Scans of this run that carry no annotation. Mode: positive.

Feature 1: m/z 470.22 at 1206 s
peak,mz,int %
1,161.1211,10
2,191.1682,21
3,207.0940,6
4,344.3048,7
5,367.3160,12
6,398.1912,6
7,410.2262,20
8,425.9251,12
9,426.7838,13
10,441.1158,34
11,442.3495,15
12,443.4419,16
13,452.3261,38
14,453.3914,9
15,454.6677,10
16,455.3329,6
17,456.3053,100
18,468.2373,3

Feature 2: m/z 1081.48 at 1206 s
peak,mz,int %
1,355.2592,4
2,387.9260,2
3,467.9931,13
4,485.2414,12
5,581.3002,29
6,614.2603,3
7,694.2903,46
8,726.3865,6
9,727.4635,4
10,743.4976,10
11,791.3578,6
12,823.4265,6
13,841.4967,2
14,924.4579,2
15,952.4132,100
16,1045.3118,3
17,1062.7438,2
18,1063.4381,11

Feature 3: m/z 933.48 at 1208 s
peak,mz,int %
1,450.1324,11
2,475.5187,14
3,591.4108,31
4,604.2827,16
5,609.4020,24
6,649.5146,11
7,717.5558,10
8,738.6501,12
9,746.7113,13
10,836.3551,17
11,854.4923,32
12,860.2651,25
13,861.2111,22
14,873.7913,12
15,896.8683,15
16,898.7252,13
17,914.3822,34
18,915.5460,100

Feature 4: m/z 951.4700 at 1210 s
peak,mz,int %
1,621.1658,35
2,671.1616,24
3,697.4507,10
4,705.9376,16
5,714.2178,25
6,761.3452,50
7,763.0732,70
8,780.9498,40
9,842.8311,23
10,849.3784,16
11,858.4196,25
12,888.9554,22
13,908.9795,31
14,910.1487,15
15,914.1456,59
16,919.1128,39
17,932.3646,100
18,933.7175,19

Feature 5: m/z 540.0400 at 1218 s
peak,mz,int %
1,194.2509,49
2,292.2887,27
3,304.1344,29
4,335.9881,32
5,388.8792,24
6,437.2155,30
7,475.5177,25
8,480.1639,67
9,481.2971,100
10,493.4628,30
11,496.2784,26
12,497.2683,43
13,507.1978,50
14,508.4773,32
15,509.1694,27
16,511.4464,25
17,521.3757,62
18,523.6295,30

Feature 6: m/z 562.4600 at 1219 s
peak,mz,int %
1,175.9556,10
2,241.1176,55
3,242.1235,3
4,338.1924,100
5,339.2764,11
6,393.9714,6

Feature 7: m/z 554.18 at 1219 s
peak,mz,int %
1,184.2302,20
2,222.1617,22
3,275.1326,41
4,308.1447,18
5,384.1965,15
6,469.5348,16
7,478.4647,17
8,482.5845,29
9,488.6568,19
10,493.2284,16
11,494.4855,37
12,507.4534,16
13,522.3857,29
14,525.7214,16
15,535.4885,100
16,536.4498,45
17,537.7750,24
18,544.8275,18

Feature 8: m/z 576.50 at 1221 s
peak,mz,int %
1,194.1073,2
2,308.1986,19
3,309.2852,3
4,324.1194,4
5,380.2148,100
6,381.3276,16
7,486.2664,2
8,487.3410,1
9,504.3156,39
10,505.4339,12
11,548.3297,3
12,549.3210,2
13,558.3732,26
14,559.4796,10

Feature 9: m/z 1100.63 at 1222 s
peak,mz,int %
1,408.1777,4
2,507.0174,6
3,529.7487,28
4,610.1406,8
5,716.6471,45
6,718.6901,36
7,749.6035,16
8,842.6665,21
9,870.2434,11
10,915.3083,8
11,930.1624,5
12,971.7869,3
13,986.5277,6
14,987.7860,15
15,1028.5374,38
16,1029.3982,100
17,1062.5979,10
18,1083.5106,9

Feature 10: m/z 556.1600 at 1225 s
peak,mz,int %
1,275.0965,90
2,276.2977,14
3,277.1184,27
4,277.9422,13
5,304.3691,15
6,393.0284,20
7,416.3643,14
8,433.1459,22
9,434.0052,20
10,463.3176,24
11,482.7720,18
12,483.7262,25
13,495.3445,15
14,511.4794,22
15,519.2960,16
16,537.0754,62
17,538.1437,100
18,546.9281,33

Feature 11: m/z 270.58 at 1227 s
peak,mz,int %
1,101.9845,92
2,128.0545,13
3,131.1423,10
4,145.1773,55
5,148.1646,25
6,148.9709,15
7,149.9681,24
8,157.0803,22
9,161.1855,18
10,162.9886,20
11,177.0838,34
12,183.2124,22
13,197.0438,13
14,213.2242,26
15,233.0165,12
16,246.9396,27
17,252.2519,100
18,253.0555,84

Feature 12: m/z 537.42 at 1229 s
peak,mz,int %
1,302.1353,12
2,303.1816,8
3,304.2795,17
4,305.3520,19
5,332.0522,4
6,333.0666,3
7,409.4142,3
8,437.3490,9
9,447.1272,3
10,449.3367,3
11,464.5579,5
12,465.3786,11
13,481.3092,5
14,491.3481,4
15,508.5761,10
16,509.3443,100
17,510.4042,43
18,519.3348,7

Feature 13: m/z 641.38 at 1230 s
peak,mz,int %
1,209.1232,6
2,215.2098,5
3,221.0942,13
4,233.2248,5
5,235.2715,4
6,237.2350,4
7,275.2833,7
8,321.0795,4
9,323.3408,5
10,355.3135,5
11,377.4052,8
12,507.4517,5
13,535.3522,6
14,549.2922,100
15,563.5307,26
16,581.4240,13
17,609.3448,7
18,623.3966,52

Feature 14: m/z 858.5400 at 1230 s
peak,mz,int %
1,308.1987,3
2,380.1736,14
3,381.1527,3
4,476.2944,5
5,530.4178,2
6,548.3568,100
7,549.3497,16
8,690.3784,8
9,691.4171,2
10,840.5989,2

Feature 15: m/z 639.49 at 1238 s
peak,mz,int %
1,488.4039,2
2,547.3120,3
3,548.2029,3
4,551.6299,31
5,552.3522,100
6,553.3949,34
7,561.2570,2
8,562.5259,1
9,579.2946,27
10,580.3007,9
11,589.3016,3
12,607.2637,26
13,608.2354,8
14,611.3647,3
15,621.2470,12
16,622.2578,4
17,623.2858,1
18,624.3333,2

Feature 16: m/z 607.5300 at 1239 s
peak,mz,int %
1,502.3935,2
2,530.5474,1
3,531.3956,5
4,532.3917,2
5,534.1748,3
6,535.4532,1
7,539.2452,1
8,547.3063,100
9,548.3311,49
10,549.2668,6
11,575.2225,4
12,576.2999,2
13,579.3056,1
14,589.2679,10
15,590.2988,2

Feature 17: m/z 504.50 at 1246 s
peak,mz,int %
1,175.9915,60
2,176.8926,2
3,183.0119,17
4,184.0207,2
5,280.1420,100
6,281.1670,11
7,335.1722,2
8,335.9781,3
9,344.2279,3
10,433.3456,1
11,445.0870,2
12,460.3337,2
13,461.3463,9
14,476.7966,3
15,486.3244,3
16,487.3253,2
17,489.3917,5
18,490.4388,1

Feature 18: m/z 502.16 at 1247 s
peak,mz,int %
1,236.2347,5
2,238.2562,3
3,430.3631,3
4,442.8854,6
5,444.3404,5
6,457.3731,5
7,458.2963,4
8,459.5206,4
9,460.2927,4
10,472.2715,3
11,473.2172,10
12,474.3646,18
13,475.3862,7
14,483.3905,100
15,484.5711,18
16,486.0571,15
17,487.2689,20
18,488.3223,43

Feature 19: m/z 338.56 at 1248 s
peak,mz,int %
1,109.0758,4
2,128.0341,4
3,135.0833,5
4,149.1133,6
5,156.1703,4
6,163.1690,6
7,177.1819,5
8,184.1562,5
9,191.0438,3
10,198.1768,4
11,212.1853,8
12,226.2539,7
13,240.2301,8
14,254.3102,8
15,268.1933,5
16,282.3291,6
17,303.2730,70
18,321.3235,100

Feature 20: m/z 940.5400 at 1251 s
peak,mz,int %
1,567.2017,10
2,665.2715,2
3,677.4568,3
4,721.2369,8
5,756.1661,5
6,794.2347,16
7,826.2180,6
8,839.3265,3
9,872.3268,8
10,878.2878,9
11,890.3121,35
12,891.5061,3
13,894.3929,11
14,904.2922,40
15,905.3573,3
16,908.3683,14
17,922.3137,100
18,923.3190,11

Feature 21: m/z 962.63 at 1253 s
peak,mz,int %
1,687.3625,15
2,761.5933,8
3,816.2521,19
4,848.3345,20
5,849.3859,7
6,861.3494,23
7,862.4968,9
8,882.5847,5
9,900.4749,48
10,901.4098,23
11,912.4460,25
12,913.5146,10
13,918.3077,13
14,919.3956,9
15,930.4720,43
16,931.4603,18
17,944.3927,100
18,945.5331,45

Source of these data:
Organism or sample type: Okeania plumata
Instrument: LTQ Advantage Max spectrometer
Run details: material: cyanobacteria; method: LTQ Advantage Max
Data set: Cyanobacteria, Okeania plumata
